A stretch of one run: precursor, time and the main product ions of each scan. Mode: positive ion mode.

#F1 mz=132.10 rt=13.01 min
strong (>30%): 62.9286 103.9579
medium (5-30%): 63.9253 72.9283 90.9043

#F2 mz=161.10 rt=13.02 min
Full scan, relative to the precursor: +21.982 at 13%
strong (>30%): 77.0391 79.0524 91.0563 117.0693 119.0801 128.0602 133.0673 133.0999

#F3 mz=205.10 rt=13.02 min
strong (>30%): 149.0240 163.1149
medium (5-30%): 65.0395 77.0372 91.0542 95.0832 107.0506 123.0779 144.0590 144.0793 159.1134
weak (<5%): 57.0699

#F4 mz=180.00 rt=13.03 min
strong (>30%): 73.0253

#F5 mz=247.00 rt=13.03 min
strong (>30%): 91.0560 105.0649 117.0670 160.0485 161.1299 201.0983 201.1664 229.1431 229.1590
medium (5-30%): 79.0499 107.1002 124.0909 143.0839 145.1020 147.0828 189.1615

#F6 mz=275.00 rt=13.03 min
strong (>30%): 55.0550 81.0738 95.0852 97.1054 105.0685 129.0739 147.1187 149.1011 157.1006 171.1022 173.1291 175.0689 257.1606
medium (5-30%): 117.0716 128.0623 219.0772 229.1500 257.1765

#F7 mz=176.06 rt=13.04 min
strong (>30%): 57.9345 160.1139
medium (5-30%): 91.0529 92.9021

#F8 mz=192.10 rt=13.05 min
strong (>30%): 91.0616

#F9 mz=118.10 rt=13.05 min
strong (>30%): 58.0648
medium (5-30%): 59.0722 59.9300 61.9276 71.9280 72.9375 76.9320 89.9401
weak (<5%): 55.9336 76.9582

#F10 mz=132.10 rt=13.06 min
strong (>30%): 62.9283
medium (5-30%): 72.9357 90.9391 102.9583 103.9621
weak (<5%): 61.9297 62.9816 103.9532 103.9712

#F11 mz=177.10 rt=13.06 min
strong (>30%): 79.0532 91.0532 94.9024 119.0835 135.9273 149.0223
medium (5-30%): 65.0403 93.0708 121.0259 121.0663 121.0979 121.1033 131.0827 149.0361 149.1349
weak (<5%): 55.9339 77.0400

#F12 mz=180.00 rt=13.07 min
strong (>30%): 180.0770 180.1014 180.1148 180.1726

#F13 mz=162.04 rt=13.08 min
strong (>30%): 73.0274 116.0720
medium (5-30%): 57.9322 70.0637 99.9729 115.0574 144.0623 146.0928
weak (<5%): 98.9579

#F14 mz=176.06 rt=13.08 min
strong (>30%): 77.0360 120.0865 161.1208

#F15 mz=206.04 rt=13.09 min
strong (>30%): 55.0530

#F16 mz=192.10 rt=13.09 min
strong (>30%): 91.0560
medium (5-30%): 120.0857

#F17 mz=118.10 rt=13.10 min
strong (>30%): 58.0652 59.0719
medium (5-30%): 59.9293 61.9274 71.9292 72.9360 76.9323 89.9378
weak (<5%): 55.9370 58.8945

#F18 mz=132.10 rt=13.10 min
strong (>30%): 62.9288 103.9527
medium (5-30%): 61.9269 63.9282 72.9343 90.9034 102.9542
weak (<5%): 73.9395

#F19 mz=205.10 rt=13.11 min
strong (>30%): 77.0345 95.0701 145.1044 149.0140 149.0261 149.0898 205.0972
medium (5-30%): 123.0787 127.0550

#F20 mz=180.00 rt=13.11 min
strong (>30%): 73.0253 108.0786 138.0964
medium (5-30%): 137.1311

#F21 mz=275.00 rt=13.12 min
strong (>30%): 119.0862 257.1696
medium (5-30%): 55.0572 68.9922 117.0708 131.0865 135.1161 145.1061 161.1262 164.9825 171.1002 195.1368 231.1455 257.1078

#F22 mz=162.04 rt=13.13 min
strong (>30%): 73.0284 116.0698
medium (5-30%): 70.0659 99.9733 112.9883 115.9644 144.0618
weak (<5%): 99.9673

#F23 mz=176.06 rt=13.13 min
strong (>30%): 92.9069 134.9270 149.1071

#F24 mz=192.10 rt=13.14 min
strong (>30%): 174.1002
medium (5-30%): 91.0530

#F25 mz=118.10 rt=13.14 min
strong (>30%): 58.0654
medium (5-30%): 55.9378 59.0730 59.9314 61.9302 72.9390 76.9343
weak (<5%): 71.9285 107.9517

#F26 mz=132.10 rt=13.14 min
strong (>30%): 62.9289
medium (5-30%): 61.9263 72.9346 86.1035 103.9575
weak (<5%): 63.9264

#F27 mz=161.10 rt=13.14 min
strong (>30%): 91.0562 133.0652 161.0980
medium (5-30%): 119.0812 128.0654
weak (<5%): 65.0405 77.0376

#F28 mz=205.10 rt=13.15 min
strong (>30%): 117.9625 121.0230 123.0793 146.0632 149.0232 187.1133
medium (5-30%): 67.0551 81.0710 145.0955 147.0839 149.0627 159.1190 189.1025 190.0967

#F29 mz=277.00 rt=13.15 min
strong (>30%): 105.0708 133.1026 143.0834 173.0993 203.1132 217.1667 235.1609 259.1284 259.1690
medium (5-30%): 93.0723 95.0808 107.0845 133.0643 165.0663 185.1375 231.1824

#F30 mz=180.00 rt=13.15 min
strong (>30%): 93.9733 108.0813 137.0992
medium (5-30%): 92.0592 162.1001 162.1325

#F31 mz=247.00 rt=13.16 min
strong (>30%): 124.0885 143.0868 158.9748 201.1275 229.1376
medium (5-30%): 69.0706 93.0662 95.0849 130.9762 133.0993 171.0997 171.1219 187.1442 229.1504

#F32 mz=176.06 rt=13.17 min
strong (>30%): 160.1088

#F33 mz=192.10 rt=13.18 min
strong (>30%): 91.0569

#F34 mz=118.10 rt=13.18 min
strong (>30%): 58.0644
medium (5-30%): 55.9342 57.9339 59.0725 59.9310 61.9273 71.9291 72.9369 76.9317 89.9374
weak (<5%): 56.0500 72.9439

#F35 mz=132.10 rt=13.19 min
strong (>30%): 62.9289 103.9561
medium (5-30%): 72.9333 90.9046
weak (<5%): 62.9804

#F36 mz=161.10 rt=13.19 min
strong (>30%): 77.0381 114.9562 119.0842 128.0605 131.0593 133.0562 133.0651 133.1042 146.0826 146.0930
medium (5-30%): 91.0530 115.0614

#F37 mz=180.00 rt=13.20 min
strong (>30%): 73.0340 94.9729 152.0790

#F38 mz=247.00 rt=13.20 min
strong (>30%): 229.1473
medium (5-30%): 124.0836 131.0800 159.1154 177.1560 189.1201 206.0135
weak (<5%): 55.0558 97.1008 173.0867 229.1205

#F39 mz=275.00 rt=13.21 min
strong (>30%): 105.0785 257.1723
medium (5-30%): 67.0520 79.0532 91.0589 97.1057 124.9993 125.0974 131.0839 133.0998 155.0799 156.9736 171.1044 184.0693 233.8646 239.1690 240.0948 260.1075

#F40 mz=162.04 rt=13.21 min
strong (>30%): 73.0273 116.0684
medium (5-30%): 57.9323 70.0664 98.9693 146.0958
weak (<5%): 58.9455 98.9605 131.0753

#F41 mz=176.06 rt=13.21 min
strong (>30%): 79.0531 134.9260 146.0899
medium (5-30%): 158.0477

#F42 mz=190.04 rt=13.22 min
strong (>30%): 62.9322

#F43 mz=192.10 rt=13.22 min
strong (>30%): 95.0833 121.0872 131.0834 146.1061

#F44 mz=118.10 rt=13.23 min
strong (>30%): 58.0646
medium (5-30%): 59.0717 59.9291 61.9258 72.9383 76.9323
weak (<5%): 55.9341 72.9345 89.9402

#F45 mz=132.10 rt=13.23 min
strong (>30%): 61.9279 62.9285 103.9549
medium (5-30%): 63.9300 73.9372 77.0392 90.9087 90.9497 102.9531

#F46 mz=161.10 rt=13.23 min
strong (>30%): 118.0435 119.0887 133.0637 143.0831 146.0822 161.0965
medium (5-30%): 56.9630 91.0521 133.0739

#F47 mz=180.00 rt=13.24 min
strong (>30%): 108.0801

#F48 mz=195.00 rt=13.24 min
strong (>30%): 77.0380 95.0486 121.0277 149.0600 167.0701
medium (5-30%): 65.0394 93.0332 123.0780 163.0727
weak (<5%): 51.0240 67.0531 81.0692 105.0686 107.0813 139.0359 139.0446 177.0889

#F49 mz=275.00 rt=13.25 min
strong (>30%): 119.0841 124.9980 145.0578 184.0743 215.1790 217.1519 257.0982 257.1718 257.1955
medium (5-30%): 95.0846 112.9873 122.9731 140.0717 170.9961 171.0985 175.1436 209.9306 239.1892

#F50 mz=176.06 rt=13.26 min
strong (>30%): 120.0905 133.1032 134.9283 158.0611
medium (5-30%): 69.0691 160.1130

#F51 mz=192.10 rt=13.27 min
strong (>30%): 122.9735

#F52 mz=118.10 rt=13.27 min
strong (>30%): 58.0654 59.0726
medium (5-30%): 55.9352 59.9291 61.9265 76.9342 89.9375
weak (<5%): 57.9340 71.9312 72.9337 100.0768 100.9450

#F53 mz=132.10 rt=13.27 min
strong (>30%): 62.9283 103.9587
medium (5-30%): 61.9267 67.9294 73.9432
weak (<5%): 71.9264

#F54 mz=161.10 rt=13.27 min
strong (>30%): 57.9296 79.0543 91.0523 105.0736 119.0839 133.0633
medium (5-30%): 118.0465 146.0882

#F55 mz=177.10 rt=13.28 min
strong (>30%): 79.0527 94.8993 107.0927 119.0867 121.0981 135.9250 149.0189
medium (5-30%): 57.9343 69.0680 81.0681 91.0491 91.0567 93.0686 98.9615 115.0549 126.9804 135.1196 149.0288

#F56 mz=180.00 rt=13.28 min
strong (>30%): 91.0493 95.0887 108.0828 138.0950
medium (5-30%): 73.0278

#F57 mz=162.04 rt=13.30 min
strong (>30%): 73.0272 116.0722 146.0984
medium (5-30%): 57.9344 58.9406 70.0677 88.0772 98.9584 132.0784 146.0920

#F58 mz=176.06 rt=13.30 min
strong (>30%): 146.0959
medium (5-30%): 91.0527 115.0492 116.9282

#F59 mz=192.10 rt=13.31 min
strong (>30%): 105.9632 153.0919

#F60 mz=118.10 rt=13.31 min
strong (>30%): 58.0642
medium (5-30%): 55.9342 57.9399 59.0723 59.9288 61.9268 72.9379 76.9325 89.9393

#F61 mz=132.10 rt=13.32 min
strong (>30%): 62.9282
medium (5-30%): 57.9355 61.9285 73.9378 84.9388 102.9560 103.9548 103.9629

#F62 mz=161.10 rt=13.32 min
strong (>30%): 77.0378 91.0549 105.0720 119.0858 133.0628 146.0843
medium (5-30%): 79.0506 91.0638 114.9553 115.0469 119.9436 127.0584 133.0951

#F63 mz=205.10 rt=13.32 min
strong (>30%): 117.0707 123.0793 149.0244
medium (5-30%): 55.0562 84.9603 105.0701 107.0821 117.9623 121.0313 121.0989 128.0604 145.0953 159.1206 187.9918
weak (<5%): 55.9358 105.0838

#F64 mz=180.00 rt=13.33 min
strong (>30%): 139.0022

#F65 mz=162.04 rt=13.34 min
strong (>30%): 73.0275
medium (5-30%): 57.9322 70.0655 72.0420 98.9625 99.9688 116.0690 131.0740 143.9548 143.9693 146.0936 147.0837
weak (<5%): 134.1098

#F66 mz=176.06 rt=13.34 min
strong (>30%): 149.1101 161.1201
medium (5-30%): 120.0889

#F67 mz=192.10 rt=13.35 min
strong (>30%): 119.0501 134.1006
medium (5-30%): 57.9327

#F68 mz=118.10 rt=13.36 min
strong (>30%): 58.0649 59.0722
medium (5-30%): 59.9301 72.9362 76.9328 89.9442
weak (<5%): 55.9360 57.9370 61.9269

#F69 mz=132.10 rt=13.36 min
strong (>30%): 62.9283 103.9543
medium (5-30%): 57.9338 61.9306 72.9355 86.0966 90.9025 102.9538 103.9643 116.0544 132.1019

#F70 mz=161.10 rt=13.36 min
strong (>30%): 57.9341 103.0570 105.0737 119.0843 133.0634 161.0963
medium (5-30%): 84.9661 89.0381 91.0510 91.0567 117.0686 133.0934 146.0839

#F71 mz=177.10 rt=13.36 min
strong (>30%): 91.0565 94.8998 107.0883 116.9640 121.0273 135.9261 149.0184 177.0993
medium (5-30%): 57.9327 65.0356 77.0408 93.0366 96.9595 119.0832 131.0853 149.0251

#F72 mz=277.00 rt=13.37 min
strong (>30%): 67.0557 69.0356 77.0412 91.0533 95.0873 121.1050 135.1179 139.0062 147.0426 224.0336 231.1791 233.1492 259.2042
medium (5-30%): 55.0551 79.0530 93.0690 107.0796 121.0964

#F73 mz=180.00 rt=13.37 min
strong (>30%): 77.0354 80.0577 133.0869
medium (5-30%): 92.0548 94.9745

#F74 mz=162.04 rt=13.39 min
strong (>30%): 73.0273 116.0700
medium (5-30%): 58.9434 70.0651 72.0404 98.9617 99.9697 146.0988
weak (<5%): 57.9307 70.0747

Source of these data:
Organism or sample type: Mus musculus
Instrument: ABI Sciex 5600 TripleTOF
Treatment: none (chow diet)
Material: serum
Genotype: Ahr heterozygous (Ahr+/-)
Run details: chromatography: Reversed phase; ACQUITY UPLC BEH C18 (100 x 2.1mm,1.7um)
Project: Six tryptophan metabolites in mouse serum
